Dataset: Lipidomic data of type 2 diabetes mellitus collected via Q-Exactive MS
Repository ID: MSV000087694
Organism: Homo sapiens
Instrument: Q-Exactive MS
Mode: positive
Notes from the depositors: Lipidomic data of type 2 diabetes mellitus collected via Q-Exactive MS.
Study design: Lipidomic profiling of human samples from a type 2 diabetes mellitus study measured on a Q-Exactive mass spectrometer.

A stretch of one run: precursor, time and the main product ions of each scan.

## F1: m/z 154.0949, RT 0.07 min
70.0658	3
73.0766	3
92.0205	7
98.9845	4
111.0917	5
112.0952	3
116.9680	5
124.0990	3
137.1070	3
154.0960	100

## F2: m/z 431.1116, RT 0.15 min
68.0126	6
85.0650	10
90.9771	10
92.0191	8
92.0238	7
116.9682	100
134.9783	6
195.0359	75
237.0823	69
407.6895	6

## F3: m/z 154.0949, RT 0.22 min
73.0766	3
92.0236	4
92.9320	3
98.0965	3
111.0919	8
112.0949	3
116.9680	5
123.0928	2
124.0997	3
154.0959	100

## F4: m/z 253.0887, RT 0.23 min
59.0611	100
108.9266	26
116.9680	50
126.9370	5
132.9627	6
168.9837	19
195.0356	39

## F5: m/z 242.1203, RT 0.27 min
90.9767	3
98.9756	17
106.0652	30
116.9858	8
117.0223	3
138.1515	2
185.1850	2
196.0771	3
214.0901	3
242.1201	100

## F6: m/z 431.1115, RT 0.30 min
62.9725	5
85.0652	5
90.9770	12
92.0216	12
116.9680	100
128.9710	7
195.0359	73
237.0824	66

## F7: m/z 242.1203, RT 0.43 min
66.9811	1
98.9756	18
106.0654	32
116.9859	9
140.0013	2
242.1200	100

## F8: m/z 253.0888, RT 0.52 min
59.0611	100
108.9267	27
116.9680	46
132.9628	10
168.9839	18
195.0357	40

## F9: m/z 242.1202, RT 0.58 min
65.9911	2
93.0581	3
98.9756	14
106.0651	28
116.9860	4
185.7797	2
214.0874	3
242.1200	100

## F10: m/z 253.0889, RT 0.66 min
59.0611	100
108.9267	23
116.9681	42
126.9371	5
132.9626	10
168.9836	17
195.0359	40

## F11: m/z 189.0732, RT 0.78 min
88.0217	5
89.0250	6
90.0175	7
93.0576	5
106.0654	6
121.0284	6
149.0231	100
167.0237	8
189.0734	50

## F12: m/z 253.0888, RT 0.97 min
59.0612	100
108.9268	34
116.9681	52
126.9371	6
132.9634	10
150.9558	5
168.9837	23
195.0359	53

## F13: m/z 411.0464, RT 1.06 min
59.0610	19
92.0198	14
217.0177	100

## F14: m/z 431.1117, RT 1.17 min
85.0652	10
90.9769	12
116.9680	99
134.9781	10
195.0356	94
237.0824	100
313.0987	7

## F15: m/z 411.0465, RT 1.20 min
59.0611	12
92.0227	13
217.0176	100

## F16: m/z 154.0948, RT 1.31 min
56.9462	2
58.0780	2
71.0863	2
84.0930	2
92.0204	11
111.0917	6
116.9679	6
124.0997	5
137.1067	5
154.0959	100

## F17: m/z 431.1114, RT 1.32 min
90.9772	4
116.9680	100
134.9782	5
195.0359	63
237.0822	63

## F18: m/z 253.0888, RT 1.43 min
59.0611	100
108.9267	41
116.9680	49
126.9370	8
132.9628	14
150.9552	4
168.9841	20
195.0359	45

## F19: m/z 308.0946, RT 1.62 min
114.0663	18
116.9681	70
195.0359	100

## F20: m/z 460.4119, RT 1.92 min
58.0659	37
140.1432	26
209.1505	15
235.1661	5
321.2755	6
347.2914	3
348.2863	32
349.2892	3
460.4115	100

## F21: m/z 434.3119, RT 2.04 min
59.0611	100
376.2586	14
434.3118	14

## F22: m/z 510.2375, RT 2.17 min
83.0480	11
89.0584	11
117.0082	14
175.0152	21
331.1299	46
377.0908	17
387.1921	23
433.1534	36
465.1796	100
510.2380	26

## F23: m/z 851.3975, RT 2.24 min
59.0499	15
89.0602	13
103.0756	4
133.0859	4
159.1376	5
437.1928	100
438.1963	8

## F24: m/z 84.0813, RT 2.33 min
53.0030	100
55.0187	9
55.0550	56
67.9897	11
84.0812	46

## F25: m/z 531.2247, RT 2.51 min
58.0659	6
59.0499	17
223.0340	5
268.9944	6
293.1273	5
411.1898	32
474.1496	8
475.1615	100
476.1647	7
531.2230	6

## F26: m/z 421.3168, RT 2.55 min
92.0211	11
175.0152	6
293.0345	8
293.1858	7
302.1859	6
349.0959	19
376.2584	100
377.2617	7
405.1593	12
421.3184	17

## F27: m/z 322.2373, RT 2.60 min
209.1507	100
210.1541	17
322.2384	7

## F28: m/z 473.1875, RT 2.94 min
85.0288	5
92.0219	5
116.9681	71
119.0856	13
195.0358	100

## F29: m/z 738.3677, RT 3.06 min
86.0969	14
124.9997	7
184.0730	100
544.3391	21

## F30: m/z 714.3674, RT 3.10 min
86.0969	13
124.9997	7
184.0730	100
520.3392	24

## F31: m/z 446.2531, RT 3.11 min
86.0969	15
124.9997	8
184.0730	100
401.1950	10

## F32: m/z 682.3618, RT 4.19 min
57.0708	13
83.0496	18
147.1163	17
337.0226	63
393.0856	22
469.1175	11
525.1790	37
581.2411	75
637.3041	86
682.3619	100

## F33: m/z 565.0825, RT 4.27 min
89.0602	11
116.9680	56
133.0859	4
195.0358	100
268.9496	7
310.9958	6
329.0073	9
371.0537	56

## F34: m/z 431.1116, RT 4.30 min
116.9680	100
134.9785	11
195.0358	89
237.0825	85

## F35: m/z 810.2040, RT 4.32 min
59.0499	4
498.1495	13
557.1627	39
558.1640	5
616.1758	100
617.1792	13
810.2023	4

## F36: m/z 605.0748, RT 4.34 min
116.9683	15
195.0358	21
217.0176	100

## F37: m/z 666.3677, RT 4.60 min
69.0353	5
83.0497	10
433.1529	14
565.2466	11
621.3096	100
622.3127	12

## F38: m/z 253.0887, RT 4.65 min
59.0611	100
108.9267	41
116.9680	57
126.9371	5
132.9628	14
168.9836	27
195.0359	55
211.0311	4

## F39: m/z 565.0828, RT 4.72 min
89.0602	8
116.9680	66
118.9836	5
195.0358	100
268.9492	6
310.9958	5
329.0067	9
371.0536	73

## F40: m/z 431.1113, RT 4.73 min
116.9681	100
134.9787	8
195.0360	76
237.0824	69

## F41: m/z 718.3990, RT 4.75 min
86.0969	13
124.9997	7
184.0730	100
524.3703	25

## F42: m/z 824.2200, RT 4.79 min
413.2649	8
414.2692	6
498.1498	22
557.1614	23
571.1791	20
630.1909	100
631.1949	16

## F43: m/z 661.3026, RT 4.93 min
92.0239	27
116.9670	6
118.0622	6
184.0728	7
262.7094	5
297.1443	6
603.3896	6
661.3014	100

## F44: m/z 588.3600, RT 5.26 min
116.9680	29
120.0808	100
121.0843	10
180.1016	42
181.1049	7
195.0359	44
408.2881	6

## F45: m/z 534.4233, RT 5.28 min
57.0707	5
89.0600	14
116.9680	83
134.9787	6
163.0749	4
195.0355	100
237.0822	86
237.1044	5
298.3464	40
398.2645	17

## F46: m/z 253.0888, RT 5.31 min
59.0611	100
92.0205	5
108.9267	36
116.9681	44
126.9370	5
132.9628	10
150.9557	5
168.9838	27
193.0023	5
195.0359	47

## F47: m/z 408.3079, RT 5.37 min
81.0191	92
94.0267	39
150.0884	9
164.1044	11
178.1196	12
206.1514	11
221.1745	75
250.1773	100
266.1721	32
362.3029	11

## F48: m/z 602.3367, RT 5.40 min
81.0190	69
94.0267	26
178.1196	9
206.1510	12
217.0176	100
221.1746	95
250.1772	98
266.1720	35
362.3014	18
408.3053	12

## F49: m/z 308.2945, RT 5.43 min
69.0706	17
72.0450	88
81.0704	11
83.0860	10
95.0858	13
109.1012	8
114.0914	13
128.1070	12
142.1229	8
308.2930	100

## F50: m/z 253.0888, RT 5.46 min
59.0611	100
108.9267	31
116.9681	51
132.9628	7
168.9838	18
195.0358	41

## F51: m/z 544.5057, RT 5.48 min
58.0659	41
140.1432	25
209.1505	4
293.2443	11
319.2592	6
405.3704	8
431.3859	4
432.3802	16
509.3531	2
544.5056	100

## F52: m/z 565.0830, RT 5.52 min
89.0602	8
116.9680	65
133.0859	5
195.0358	100
268.9497	7
310.9962	6
329.0072	9
371.0537	65

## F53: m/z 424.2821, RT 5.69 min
96.9929	11
100.0761	7
159.0275	100
160.0317	8
237.1485	24
266.1516	6
424.2772	8

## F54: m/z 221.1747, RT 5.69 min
81.0190	100
90.9769	7
94.0266	57
98.9757	9
108.0421	9
118.9838	18
136.0733	10
150.0888	9
164.1049	8
178.1209	14

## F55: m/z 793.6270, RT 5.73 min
81.0190	78
94.0266	27
178.1196	11
184.0731	10
206.1503	14
221.1745	100
250.1771	86
266.1715	25
362.3022	14
408.3071	13

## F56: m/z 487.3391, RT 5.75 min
59.0612	37
100.1126	19
209.1149	9
245.1507	100
247.1665	23
263.1612	47
265.1766	43
321.2405	31
445.2681	18
487.3357	59

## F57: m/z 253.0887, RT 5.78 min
59.0611	100
108.9268	10
116.9681	36
168.9836	7
195.0359	44

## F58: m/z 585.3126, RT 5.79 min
116.9681	78
195.0359	100
299.1381	14

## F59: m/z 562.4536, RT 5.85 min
120.0808	16
180.1015	5
200.2370	5
368.4243	100
369.4277	10

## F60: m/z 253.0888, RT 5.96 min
59.0611	100
108.9266	32
116.9681	49
126.9369	6
132.9631	10
168.9838	22
195.0357	41

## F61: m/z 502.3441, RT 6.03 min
289.0985	17
345.1609	44
401.2234	100
402.2272	10
457.2861	68
458.2897	8
502.3446	9

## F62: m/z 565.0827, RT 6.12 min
89.0600	6
116.9681	59
195.0359	100
268.9495	6
310.9966	5
329.0070	10
371.0537	69
372.0557	4

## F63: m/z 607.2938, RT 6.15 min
57.0706	28
217.0177	100
242.1054	19
244.1022	25
326.1623	37
327.1656	42
328.1595	93
413.2654	51
589.3951	40
590.3901	62

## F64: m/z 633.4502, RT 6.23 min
57.0707	14
120.0808	32
180.1015	16
242.1051	15
243.0892	15
326.1626	100
440.3118	9
504.3291	7
588.3926	44
633.4491	19

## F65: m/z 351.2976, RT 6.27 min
83.0221	100
92.0216	6
123.0242	6
212.0863	5
266.1090	5
268.2990	8
281.1319	8
291.2650	19
324.1503	37
351.2978	81

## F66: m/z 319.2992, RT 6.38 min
67.0549	43
69.0707	11
81.0704	69
83.0859	12
95.0859	77
109.1013	36
121.1009	9
123.1169	21
301.2878	15
319.2981	100

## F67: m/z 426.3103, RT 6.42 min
376.3186	7
390.3336	100
391.3361	13
426.3104	41

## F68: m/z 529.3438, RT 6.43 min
57.0707	23
71.0862	8
85.1014	5
211.0513	100
267.1136	19
305.0933	10
361.1558	24
417.2180	69
473.2812	37
529.3434	77

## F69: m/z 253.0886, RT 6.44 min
59.0611	100
108.9267	36
116.9681	53
126.9370	5
132.9630	10
168.9839	22
195.0358	40

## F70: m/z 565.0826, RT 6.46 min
89.0601	7
116.9680	60
195.0358	100
268.9495	7
310.9963	5
329.0067	8
371.0536	61

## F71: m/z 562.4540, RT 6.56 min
116.9680	93
134.9784	10
195.0358	100
237.0824	95
326.3776	33
368.4246	15

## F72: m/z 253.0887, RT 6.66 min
59.0611	100
108.9267	51
116.9681	52
126.9368	11
132.9628	13
150.9557	6
168.9837	31
195.0359	44

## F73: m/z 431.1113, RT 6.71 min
59.0610	11
92.0238	5
116.9681	100
134.9785	11
195.0359	96
237.0827	84

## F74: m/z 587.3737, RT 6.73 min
59.0611	8
116.9681	53
117.9713	9
195.0360	63
196.0390	20
217.0178	100
393.0363	34
393.3439	20

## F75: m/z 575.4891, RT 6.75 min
116.9681	25
195.0359	42
208.1444	6
209.1281	14
218.1284	8
292.2018	31
512.4207	6
530.4311	100
531.4334	13
575.4907	11

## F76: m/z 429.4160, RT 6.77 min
58.0659	25
59.0611	100
116.0709	10
116.9679	7
195.0356	10
352.3934	45
353.3956	24
371.0547	9
388.3371	6
429.4134	19

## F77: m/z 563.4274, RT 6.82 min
58.0658	3
59.0612	25
89.0600	22
90.9774	4
92.0208	8
133.0855	8
179.9090	3
339.2503	71
547.3288	5
563.4301	100

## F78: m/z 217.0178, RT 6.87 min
80.9485	11
85.0253	6
88.9654	5
92.0221	22
217.0175	100

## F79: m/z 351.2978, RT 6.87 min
62.9824	4
83.0221	100
268.2986	6
291.2654	18
324.1501	9
351.2977	66

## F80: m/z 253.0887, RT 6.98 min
59.0611	100
108.9268	7
116.9681	42
168.9839	6
195.0359	47

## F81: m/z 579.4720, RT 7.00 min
59.0611	100

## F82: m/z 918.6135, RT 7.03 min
147.1164	12
223.0513	19
279.1147	7
298.3106	100
298.3462	21
433.1513	12
509.1870	10
565.2457	7
621.3093	94
622.3151	13

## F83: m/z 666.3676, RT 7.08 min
57.0707	14
147.1167	14
223.0514	30
279.1137	12
433.1526	14
453.1229	8
509.1848	20
621.3093	100
622.3122	13
666.3674	20

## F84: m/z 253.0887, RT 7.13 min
59.0611	100
108.9267	42
116.9680	49
126.9370	8
132.9629	8
168.9838	22
195.0358	46

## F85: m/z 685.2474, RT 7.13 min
83.0496	7
159.0214	2
165.0313	7
317.0369	16
333.0662	13
351.0762	9
643.2897	20
644.2947	17
645.3068	49
685.2466	100

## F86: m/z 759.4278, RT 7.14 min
116.9680	68
120.0810	4
184.0730	16
195.0358	100

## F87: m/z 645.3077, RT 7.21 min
55.9916	1
57.0707	1
105.0201	1
147.0204	1
147.1161	1
165.0305	10
184.0733	1
293.1271	1
353.1883	6
645.3069	100

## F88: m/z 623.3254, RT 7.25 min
57.0708	15
59.0611	37
83.0496	42
117.0101	100
147.0204	12
159.0199	15
165.0308	16
361.0968	19
417.1586	55
623.3247	49

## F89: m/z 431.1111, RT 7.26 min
56.0503	4
59.0611	15
92.0231	8
104.0530	12
116.9681	100
134.9786	10
150.0576	15
195.0358	80
237.0824	71
268.2997	4

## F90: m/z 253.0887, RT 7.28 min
59.0611	100
108.9267	33
116.9680	43
126.9371	5
132.9630	10
168.9836	23
195.0359	45

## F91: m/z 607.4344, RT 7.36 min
57.0706	11
217.0175	15
242.1049	22
243.0888	18
252.0887	9
326.1622	77
413.2651	7
506.3531	9
590.4074	100
591.4138	12

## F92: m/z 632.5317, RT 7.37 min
116.9681	15
195.0358	11
237.0826	10
396.4556	100
397.4593	13

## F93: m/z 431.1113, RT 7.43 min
58.0659	30
59.0610	12
116.9680	99
134.9783	8
195.0358	100
237.0824	83
358.3079	51
358.3480	9
359.3116	13

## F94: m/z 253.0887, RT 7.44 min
59.0611	100
108.9268	46
116.9681	57
126.9370	8
132.9628	13
150.9557	5
168.9835	23
195.0358	40

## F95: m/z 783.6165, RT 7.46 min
116.9679	7
184.0733	14
195.0360	14
249.0671	27
305.1297	53
361.1918	100
362.1954	8
417.2546	39
473.3175	67
474.3188	9

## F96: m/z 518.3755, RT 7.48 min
57.0708	4
249.0671	27
305.1296	49
361.1921	100
362.1957	8
417.2549	37
473.3174	76
474.3206	8
518.3757	9

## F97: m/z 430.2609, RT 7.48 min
59.0612	14
104.0709	11
116.9682	29
146.0919	13
148.0962	11
195.0357	33
237.0822	34
358.3074	100
359.3110	10
430.2610	37

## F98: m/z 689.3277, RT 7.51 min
55.0338	4
217.0177	41
495.2993	100
496.3037	13

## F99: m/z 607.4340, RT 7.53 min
57.0707	15
89.0603	7
159.0316	8
217.0178	14
242.1049	21
243.0892	17
326.1624	100
506.3541	7
590.4075	98
591.4161	12

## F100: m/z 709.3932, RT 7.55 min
116.9680	100
134.9783	10
152.9888	4
195.0357	100
237.0824	94

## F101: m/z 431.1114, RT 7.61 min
59.0611	9
92.0196	9
116.9681	100
134.9783	9
195.0358	77
237.0825	63
268.2993	7
358.3068	4

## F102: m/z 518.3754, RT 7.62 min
57.0707	5
249.0669	28
305.1294	52
361.1918	100
362.1945	7
417.2547	38
418.2578	4
473.3171	74
474.3214	9
518.3749	7

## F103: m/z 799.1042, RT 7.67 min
92.0191	4
184.0727	20
217.0175	100
411.0453	24

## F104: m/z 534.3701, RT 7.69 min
57.0706	13
88.0761	8
265.0616	36
321.1243	55
361.1940	14
377.1864	81
433.2514	31
489.3124	100
490.3127	8
534.3694	19

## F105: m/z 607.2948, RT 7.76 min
89.0600	6
184.0730	47
195.0363	6
217.0176	100
218.0210	7
368.0868	7
413.2649	57

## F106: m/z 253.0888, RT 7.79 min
59.0611	100
108.9267	36
116.9680	47
126.9371	8
132.9631	11
168.9837	26
195.0357	49

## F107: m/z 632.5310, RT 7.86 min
92.0232	4
116.9682	13
195.0357	11
237.0825	13
396.4559	100
397.4608	14

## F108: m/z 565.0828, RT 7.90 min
89.0601	5
116.9680	60
195.0358	100
268.9490	5
310.9963	4
329.0066	8
371.0536	50

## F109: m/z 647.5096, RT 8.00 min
57.0706	24
92.0218	9
207.1128	12
224.1388	9
308.1960	53
374.2428	41
392.2536	100

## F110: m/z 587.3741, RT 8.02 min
116.9680	21
195.0358	31
217.0175	100
393.0360	25
393.3452	19

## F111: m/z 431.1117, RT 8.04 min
59.0610	10
116.9681	100
134.9783	9
195.0359	90
237.0826	68

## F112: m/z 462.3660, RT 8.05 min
83.0220	7
100.0760	15
121.0735	5
123.0403	5
137.0456	100
164.0791	5
165.0874	6
462.3653	48

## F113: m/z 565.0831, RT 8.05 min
89.0601	4
116.9681	62
118.9836	4
195.0358	100
268.9492	6
329.0062	9
371.0538	66

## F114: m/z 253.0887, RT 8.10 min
59.0611	100
92.0216	4
108.9267	41
116.9680	48
126.9369	7
132.9630	12
168.9837	25
193.0023	4
195.0358	38
211.0305	4

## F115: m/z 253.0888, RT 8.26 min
59.0612	100
92.0204	5
108.9268	46
116.9681	49
126.9371	7
132.9629	13
150.9559	5
168.9838	35
195.0360	47

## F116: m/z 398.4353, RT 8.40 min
57.0705	4
72.0813	15
83.0857	2
86.0967	9
92.0219	6
109.1011	2
147.0031	2
323.3327	2
380.4255	22
398.4340	100

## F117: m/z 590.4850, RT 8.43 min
116.9681	78
134.9786	10
195.0359	98
237.0826	100
354.4087	30
355.4123	5

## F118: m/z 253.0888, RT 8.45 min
59.0611	100
108.9267	40
116.9682	47
126.9370	9
132.9628	11
168.9837	23
195.0359	40
